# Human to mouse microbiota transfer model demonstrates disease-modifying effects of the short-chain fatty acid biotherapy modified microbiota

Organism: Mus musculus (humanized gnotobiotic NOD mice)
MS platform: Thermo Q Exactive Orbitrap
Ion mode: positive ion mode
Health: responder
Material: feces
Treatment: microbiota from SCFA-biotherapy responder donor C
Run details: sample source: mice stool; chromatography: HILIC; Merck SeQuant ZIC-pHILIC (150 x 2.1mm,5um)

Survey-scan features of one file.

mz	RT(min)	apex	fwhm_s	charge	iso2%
342.139	17.89	8.8e5	42	-	-
456.221	17.93	3.8e6	22	-	-
237.160	17.93	1.5e6	33	-	-
416.202	17.93	1.4e6	15	1	-
233.125	17.93	9.6e5	17	-	-
388.110	17.95	1.7e6	18	-	-
228.614	17.95	1.4e6	21	-	-
264.631	17.95	9.7e5	12	-	-
249.145	17.97	1.2e6	13	-	-
148.110	17.98	2.4e6	5	-	-
351.177	17.98	1.9e6	36	1	-
290.146	18.00	2.8e6	16	-	-
228.180	18.00	1.3e6	106	-	-
147.113	18.01	1.5e6	25	-	-
264.072	18.03	1.6e6	17	-	-
302.135	18.03	9.4e5	15	-	-
116.082	18.06	4.1e6	54	-	-
189.160	18.06	1.1e6	29	-	-
294.182	18.08	3.1e6	27	-	-
149.131	18.09	1.8e6	22	-	-
348.192	18.09	1.6e6	27	1	-
224.113	18.09	1.6e6	42	-	-
148.146	18.11	3.4e6	23	-	-
148.124	18.11	3.2e6	21	-	-
148.149	18.11	2.8e6	9	-	-
254.150	18.12	2.0e6	23	-	-
324.679	18.12	1.7e6	34	-	-
148.156	18.12	1.3e6	9	-	-
220.155	18.14	3.1e6	31	1	-
148.143	18.14	2.0e6	23	-	-
148.087	18.14	1.3e6	13	-	-
164.092	18.14	1.0e6	25	-	-
200.129	18.14	8.9e5	31	-	-
242.187	18.17	1.2e6	41	-	-
325.179	18.17	9.1e5	33	-	-
383.123	18.20	1.1e6	14	-	-
148.181	18.20	9.0e5	9	-	-
346.177	18.22	1.3e6	30	-	-
148.157	18.26	1.3e6	8	-	-
148.113	18.28	1.8e6	6	-	-
310.076	18.31	1.2e6	54	-	-
247.185	18.33	3.7e6	31	-	-
425.214	18.33	1.1e6	18	1	-
359.154	18.39	1.3e6	20	-	-
238.155	18.45	1.5e6	73	-	-
334.177	18.45	1.2e6	27	-	-
267.157	18.50	1.2e6	21	-	-
330.182	18.52	1.2e6	36	-	-
280.177	18.52	1.0e6	25	-	-
289.155	18.53	9.3e5	44	-	-
211.145	18.61	1.3e6	83	1	-
293.171	18.64	1.7e6	53	-	-
437.188	18.64	1.0e6	18	-	-
392.131	18.73	1.5e6	15	1	-
199.120	18.73	9.7e5	28	-	-
375.213	18.75	2.1e6	48	-	-
276.196	18.75	1.5e6	145	-	-
316.137	18.75	1.2e6	14	-	-
106.086	18.76	1.6e6	32	-	-
191.155	18.78	1.1e6	66	-	-
241.155	18.80	3.8e6	40	-	-
159.150	18.83	3.2e6	32	-	-
144.983	18.83	9.3e5	141	-	-
142.939	18.84	9.9e5	21	-	-
118.086	18.86	1.4e6	99	-	-
335.158	18.87	1.0e6	24	-	-
266.187	18.92	3.8e6	38	-	-
143.118	18.92	1.6e6	33	-	-
355.223	18.92	1.5e6	33	1	-
126.092	18.92	9.6e5	30	-	-
320.182	18.93	1.5e6	14	-	-
281.186	18.98	9.9e5	28	-	-
137.108	19.00	1.1e6	36	-	-
193.134	19.06	1.8e6	40	1	-
318.182	19.08	9.1e5	29	1	-
279.156	19.09	1.6e6	32	-	-
499.226	19.11	8.9e5	16	1	-
310.076	19.14	9.1e5	47	-	-
243.146	19.25	1.0e6	24	-	-
157.134	19.28	3.9e6	26	1	-
296.135	19.28	9.4e5	71	-	-
234.078	19.31	2.9e6	124	-	-
346.177	19.31	2.6e6	38	-	-
228.170	19.31	2.3e6	29	-	-
270.182	19.34	1.3e6	39	-	-
205.155	19.37	1.1e6	31	-	-
452.200	19.37	1.1e6	30	1	-
253.175	19.39	1.1e6	24	-	-
319.162	19.45	3.7e6	25	-	-
161.129	19.53	9.9e5	39	-	-
296.197	19.55	2.0e6	51	-	-
236.150	19.58	1.1e6	25	-	-
242.161	19.58	1.0e6	25	-	-
227.159	19.61	5.0e6	30	-	-
167.118	19.61	2.4e6	62	-	-
398.204	19.64	2.2e6	59	1	-
340.188	19.64	9.8e5	26	-	-
321.093	19.66	9.4e5	11	-	-
345.181	19.67	1.2e6	26	-	-
282.157	19.67	8.8e5	20	-	-
364.187	19.69	1.0e6	44	1	-
328.103	19.77	1.8e6	9	-	-
196.117	19.78	1.2e6	29	-	-
254.187	19.78	1.0e6	35	-	-
237.160	19.80	3.2e6	38	-	-
409.197	19.80	1.4e6	36	1	-
128.107	19.81	3.0e6	27	1	-
273.157	19.81	1.3e6	15	-	-
231.134	19.81	9.3e5	30	-	-
267.171	19.83	3.4e6	34	1	-
387.249	19.86	1.0e6	140	1	-
136.097	19.91	3.0e6	32	-	-
148.097	19.91	2.5e6	95	1	-
271.166	19.91	2.3e6	43	-	-
260.197	19.91	2.2e6	15	1	-
280.140	19.91	1.4e6	37	-	-
213.136	19.91	1.2e6	9	-	-
327.168	19.91	8.9e5	15	-	-
152.128	19.92	1.3e6	20	-	-
290.151	19.96	1.1e6	20	-	-
401.240	19.96	1.1e6	17	-	-
255.146	19.96	1.0e6	17	-	-
308.197	19.96	9.5e5	39	-	-
341.207	19.97	4.2e6	19	1	-
145.120	19.97	3.6e6	16	-	-
428.215	19.97	1.4e6	26	1	-
231.171	19.99	1.0e6	20	-	-
326.208	20.00	1.4e6	36	-	-
207.113	20.00	1.4e6	26	-	-
350.171	20.00	9.8e5	26	-	-
147.113	20.02	2.7e6	27	-	-
228.143	20.02	2.2e6	25	-	-
393.225	20.02	1.6e6	27	-	-
351.251	20.02	1.3e6	87	2	-
248.143	20.04	1.5e6	28	-	-
374.237	20.05	1.1e6	336	-	-
267.134	20.07	1.0e6	20	-	-
357.178	20.10	4.6e6	22	-	-
370.234	20.10	1.1e6	25	1	-
435.261	20.10	9.8e5	27	-	-
246.134	20.11	1.0e6	23	-	-
179.093	20.13	1.9e6	17	2	-
338.208	20.13	1.2e6	43	-	-
276.728	20.13	1.0e6	91	-	-
274.213	20.15	4.2e6	16	-	-
310.174	20.15	1.1e6	10	-	-
358.180	20.15	1.0e6	19	-	-
537.246	20.16	1.9e6	17	-	-
348.192	20.16	1.8e6	26	-	-
138.112	20.16	1.7e6	15	-	-
361.197	20.18	2.2e6	26	-	-
256.166	20.18	1.7e6	29	-	-
471.220	20.18	9.5e5	22	-	-
449.240	20.21	2.4e6	21	1	-
393.220	20.21	1.3e6	14	1	-
465.272	20.22	3.7e6	13	-	-
380.182	20.26	3.4e6	24	1	-
303.167	20.26	1.1e6	15	-	-
466.275	20.27	1.1e6	15	-	-
356.218	20.29	4.3e6	26	1	-
197.129	20.29	4.0e6	40	-	-
264.171	20.29	2.1e6	33	-	-
393.170	20.29	1.3e6	24	-	-
373.175	20.29	1.1e6	37	1	-
263.161	20.29	1.1e6	15	-	-
227.151	20.30	1.2e6	23	-	-
248.635	20.30	1.1e6	13	-	-
236.150	20.32	3.1e6	16	-	-
301.176	20.32	9.0e5	36	-	-
336.192	20.33	1.9e6	21	1	-
404.135	20.33	1.5e6	16	1	-
387.108	20.33	8.8e5	16	-	-
369.097	20.35	1.2e6	15	-	-
310.189	20.35	9.1e5	9	-	-
292.152	20.37	5.0e6	16	-	-
188.176	20.37	3.2e6	333	-	-
398.193	20.37	2.3e6	18	1	-
280.166	20.37	2.2e6	22	1	-
179.118	20.37	1.9e6	72	-	-
155.118	20.37	1.5e6	20	-	-
137.108	20.37	1.4e6	32	-	-
224.176	20.37	1.3e6	18	-	-
128.954	20.37	1.3e6	185	-	-
326.171	20.37	1.3e6	14	-	-
306.182	20.37	9.2e5	43	-	-
322.176	20.38	1.3e6	49	-	-
367.186	20.38	1.1e6	17	-	-
228.134	20.38	1.1e6	39	-	-
312.192	20.41	3.6e6	21	-	-
239.158	20.41	2.5e6	17	-	-
292.653	20.41	1.4e6	18	-	-
343.206	20.43	1.1e6	28	-	-
243.171	20.43	9.2e5	30	-	-
391.235	20.44	2.7e6	19	1	-
295.166	20.44	8.8e5	41	-	-
97.991	20.48	4.2e6	179	-	-
302.244	20.48	3.7e6	13	1	-
242.151	20.48	1.4e6	17	-	-
445.241	20.49	3.2e6	14	1	-
316.199	20.49	1.3e6	11	-	-
